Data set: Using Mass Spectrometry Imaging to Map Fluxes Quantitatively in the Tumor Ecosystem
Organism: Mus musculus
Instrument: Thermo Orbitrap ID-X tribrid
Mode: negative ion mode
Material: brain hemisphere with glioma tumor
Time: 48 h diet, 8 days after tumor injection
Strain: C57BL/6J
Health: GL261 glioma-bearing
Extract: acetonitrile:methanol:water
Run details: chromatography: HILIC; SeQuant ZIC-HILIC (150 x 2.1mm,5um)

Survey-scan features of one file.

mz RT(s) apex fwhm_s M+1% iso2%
138.970 484 8.7e3 6 - -
177.022 484 5.4e3 6 - -
189.004 484 5.2e3 8 - -
100.926 484 1.8e3 13 - -
93.035 484 1.8e3 27 - -
178.026 486 9.5e3 8 - -
179.029 486 7.6e3 6 - -
176.019 486 7.3e3 6 - -
79.957 486 6.3e3 10 - -
209.978 486 3.5e3 10 - -
107.934 486 3.4e3 33 - -
206.968 486 2.6e3 11 - -
330.082 486 2.2e3 10 - -
334.095 486 2.2e3 10 - -
311.110 488 3.8e4 10 - -
314.120 488 3.7e4 10 - -
184.986 488 2.7e4 8 14 18
307.097 488 2.6e4 10 - -
310.107 488 2.5e4 10 - -
285.073 488 2.5e4 10 15 12
306.094 488 1.6e4 10 - -
262.953 488 1.6e4 11 - -
294.103 488 1.5e4 10 - -
290.090 488 1.5e4 10 - -
293.100 488 1.3e4 10 - -
295.107 488 1.2e4 10 - -
296.110 488 1.1e4 10 - -
289.086 488 8.2e3 11 - -
292.097 488 7.8e3 10 - -
151.038 488 6.4e3 8 - -
291.093 488 5.9e3 8 - -
288.083 488 5.7e3 10 - -
155.553 488 5.0e3 10 - -
93.019 488 4.5e3 34 - -
156.055 488 4.3e3 8 - -
153.546 488 4.2e3 10 32 -
325.065 488 3.3e3 10 - -
155.051 488 3.2e3 8 - -
96.009 488 2.7e3 17 - -
171.910 488 2.7e3 8 - -
154.550 488 2.5e3 8 - -
133.033 488 2.5e3 10 - -
401.060 488 2.0e3 10 - -
132.030 488 1.7e3 17 - -
138.971 490 3.1e4 10 - -
177.022 490 1.7e4 8 - -
295.067 490 1.3e4 8 - -
176.019 490 1.3e4 6 - -
189.004 490 1.1e4 10 - -
88.040 490 8.2e3 36 - -
173.009 490 7.0e3 36 - -
175.016 490 6.9e3 11 - -
103.038 490 5.8e3 21 - -
89.991 490 5.1e3 10 - -
621.180 490 4.8e3 10 - -
99.020 490 4.0e3 15 - -
229.952 490 3.6e3 13 - -
174.012 490 3.5e3 10 - -
497.104 490 3.3e3 10 - -
265.057 490 3.0e3 11 - -
118.942 490 2.9e3 19 - -
226.942 490 2.8e3 11 - -
210.972 490 2.8e3 11 - -
498.108 490 2.7e3 10 - -
91.040 490 2.4e3 10 - -
288.950 490 2.3e3 11 - -
489.079 490 2.2e3 8 - -
152.543 490 2.1e3 8 - -
124.040 490 2.1e3 8 - -
277.991 492 8.1e3 6 - -
619.173 492 6.3e3 6 - -
621.177 492 6.3e3 11 63 48
274.981 492 5.3e3 8 - -
620.177 492 5.2e3 8 - -
618.170 492 5.2e3 8 52 -
616.162 492 5.1e3 10 62 -
289.068 492 4.7e3 8 - -
186.965 492 3.6e3 6 - -
312.901 492 3.3e3 11 - -
209.049 492 3.0e3 10 - -
256.906 492 2.9e3 11 - -
499.112 492 2.8e3 8 - -
174.937 492 2.6e3 11 - -
310.085 492 2.4e3 10 - -
294.906 492 2.3e3 10 - -
271.057 492 2.3e3 6 - -
274.916 492 1.7e3 21 - -
196.939 494 2.8e4 21 - -
174.952 494 1.5e4 27 - -
401.051 494 1.2e4 8 - -
94.990 494 1.0e4 8 - -
406.068 494 8.1e3 8 - -
138.935 494 6.9e3 6 - -
410.081 494 6.0e3 6 - -
409.078 494 5.8e3 6 - -
411.085 494 5.7e3 8 - -
83.025 494 5.7e3 63 - -
412.087 494 5.4e3 8 - -
252.934 494 5.4e3 8 - -
363.959 494 4.2e3 10 - -
